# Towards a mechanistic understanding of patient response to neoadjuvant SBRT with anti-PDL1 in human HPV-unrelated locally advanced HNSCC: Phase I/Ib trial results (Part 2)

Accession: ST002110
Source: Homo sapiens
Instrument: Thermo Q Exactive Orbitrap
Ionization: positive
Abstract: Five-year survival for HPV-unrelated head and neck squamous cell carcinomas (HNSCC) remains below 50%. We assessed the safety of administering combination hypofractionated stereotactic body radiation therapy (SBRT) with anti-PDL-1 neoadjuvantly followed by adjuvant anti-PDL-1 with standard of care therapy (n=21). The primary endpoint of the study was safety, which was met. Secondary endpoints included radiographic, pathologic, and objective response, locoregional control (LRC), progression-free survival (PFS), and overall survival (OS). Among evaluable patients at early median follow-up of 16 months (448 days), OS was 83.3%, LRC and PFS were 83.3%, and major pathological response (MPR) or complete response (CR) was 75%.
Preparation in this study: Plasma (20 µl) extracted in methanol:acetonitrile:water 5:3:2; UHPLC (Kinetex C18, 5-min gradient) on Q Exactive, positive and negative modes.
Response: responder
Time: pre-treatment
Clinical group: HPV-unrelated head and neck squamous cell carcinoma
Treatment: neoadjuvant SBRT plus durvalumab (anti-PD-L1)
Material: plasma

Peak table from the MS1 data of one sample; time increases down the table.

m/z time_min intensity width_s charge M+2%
224.927 0.62 2.4e5 2 - -
389.021 0.62 1.9e5 1 - -
157.028 0.62 1.8e5 4 - -
374.881 0.62 1.4e5 1 - -
660.807 0.62 3.7e5 1 - -
826.803 0.62 3.5e5 1 - -
524.831 0.62 3.4e5 2 - -
544.893 0.62 3.3e5 1 - -
388.856 0.62 3.3e5 1 - -
728.794 0.62 3.3e5 1 - -
916.782 0.62 3.2e5 1 - -
292.914 0.62 2.4e5 2 - -
113.035 0.62 2.3e5 3 - -
796.780 0.62 2.3e5 1 - -
864.769 0.62 2.2e5 1 - -
321.034 0.62 2.0e5 1 - -
742.837 0.62 1.8e5 1 - -
252.882 0.62 1.8e5 1 - -
168.921 0.62 1.8e5 2 - -
157.083 0.62 1.1e5 2 - -
201.088 0.63 2.5e5 3 - -
612.881 0.63 2.3e5 1 - -
155.079 0.63 1.7e5 3 - -
783.815 0.63 1.3e5 1 - -
207.051 0.64 3.3e5 2 - -
270.977 0.64 2.8e5 2 - -
105.042 0.64 2.5e5 2 - -
343.025 0.64 1.7e5 2 - -
82.026 0.64 1.1e5 2 - -
828.806 0.64 3.8e5 1 - -
192.910 0.64 3.5e5 2 - -
317.114 0.64 2.7e5 3 - -
216.014 0.64 2.4e5 2 - -
183.110 0.64 2.1e5 2 - -
263.013 0.64 2.0e5 2 - -
84.911 0.64 1.7e5 2 - -
286.951 0.64 1.5e5 2 - -
150.977 0.64 1.4e5 2 - -
199.991 0.64 1.1e5 2 - -
675.813 0.64 1.0e5 2 - -
